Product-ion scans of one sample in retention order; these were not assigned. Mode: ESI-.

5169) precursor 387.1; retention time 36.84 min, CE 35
- vs, over 50%: 163.1
- s, 15 to 50%: 341.1, 369.2
- m, 4 to 15%: 209.1, 225.1, 327.2, 343.1
- w, up to 4%: 161.1, 178.8, 207.0, 267.2, 297.1, 324.8, 339.9

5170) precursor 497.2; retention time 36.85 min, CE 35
- vs, over 50%: 335.1
- s, 15 to 50%: 173.0, 437.2
- m, 4 to 15%: 275.1, 317.2, 377.3, 407.2, 479.2
- w, up to 4%: 215.1, 245.1

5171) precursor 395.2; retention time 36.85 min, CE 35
- vs, over 50%: 349.2
- s, 15 to 50%: 299.2, 351.2
- m, 4 to 15%: 217.1, 233.2, 285.0, 293.1, 305.2, 314.1, 377.1, 386.2
- w, up to 4%: 142.8, 173.1, 240.2, 245.0, 251.2, 259.0, 260.7, 307.1, 315.2, 327.3, 331.3, 333.1, 347.5, 352.3, 375.1

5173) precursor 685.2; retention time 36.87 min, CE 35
- vs, over 50%: 523.3
- s, 15 to 50%: 361.2, 505.1, 625.3, 667.4
- m, 4 to 15%: 301.1, 343.3, 403.1, 433.3, 463.2, 503.3, 522.7, 570.0, 595.2, 640.4, 641.5, 662.7, 666.5
- w, up to 4%: 199.2, 289.3, 309.2, 458.4, 488.4, 491.7, 516.3, 565.4, 623.2, 639.2

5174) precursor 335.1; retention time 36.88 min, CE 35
- vs, over 50%: 173.0
- m, 4 to 15%: 161.0, 245.1, 275.0, 317.2
- w, up to 4%: 100.9, 289.1

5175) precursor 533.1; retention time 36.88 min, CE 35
- vs, over 50%: 371.2, 443.0, 515.3
- s, 15 to 50%: 241.2, 326.1, 335.2, 348.1, 370.2, 414.3, 431.7, 437.3, 443.8, 473.1, 489.3, 502.9, 505.2, 516.1
- m, 4 to 15%: 191.0, 253.1, 315.3, 353.4, 385.2, 399.4, 413.4, 425.3, 445.4, 471.3, 514.1

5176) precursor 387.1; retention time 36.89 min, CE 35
- vs, over 50%: 163.0, 341.0
- s, 15 to 50%: 225.2, 369.2
- m, 4 to 15%: 160.9, 178.8, 209.2, 309.0, 322.8, 327.3, 343.3, 365.2
- w, up to 4%: 147.0, 207.1, 267.1, 297.3, 315.1, 351.3, 357.3, 368.6

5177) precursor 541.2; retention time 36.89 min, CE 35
- vs, over 50%: 379.2
- s, 15 to 50%: 217.1, 361.1, 481.3
- m, 4 to 15%: 319.3, 341.2, 421.4, 451.2, 497.3, 523.1
- w, up to 4%: 199.2, 289.1, 495.1, 503.3, 511.3

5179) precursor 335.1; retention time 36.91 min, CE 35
- vs, over 50%: 173.1
- m, 4 to 15%: 161.0, 245.0, 275.2, 317.2
- w, up to 4%: 100.9, 111.0, 215.1, 289.1

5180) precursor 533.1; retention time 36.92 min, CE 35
- vs, over 50%: 335.4, 353.1, 443.5, 473.0, 479.2, 515.5
- s, 15 to 50%: 239.1, 242.2, 296.9, 306.9, 325.4, 338.9, 351.1, 371.3, 373.3, 376.3, 407.4, 411.4, 416.4, 441.4, 442.5, 454.0, 455.2, 461.3, 472.4, 479.8, 498.4, 510.5

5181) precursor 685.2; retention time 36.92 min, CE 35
- vs, over 50%: 525.3
- s, 15 to 50%: 435.1, 507.4, 597.5, 609.2, 627.5, 651.1, 669.2
- m, 4 to 15%: 465.3, 567.3, 626.9, 642.7, 643.6
- w, up to 4%: 361.4

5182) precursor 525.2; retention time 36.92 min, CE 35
- vs, over 50%: 363.1, 435.2, 465.1, 507.2
- s, 15 to 50%: 345.1, 405.3
- m, 4 to 15%: 160.7, 178.8, 183.0, 201.0, 207.0, 273.0, 333.4, 359.3, 361.1, 381.0, 463.3, 477.3, 481.1, 487.4, 489.2, 494.6, 495.4, 507.9, 515.5
- w, up to 4%: 281.2, 303.4, 421.1

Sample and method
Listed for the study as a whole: food metagenome, blank sample
MS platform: LTQ-FT (Thermo Fisher Scientific)
Sample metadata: organism: food metagenome; food: Honey
Project: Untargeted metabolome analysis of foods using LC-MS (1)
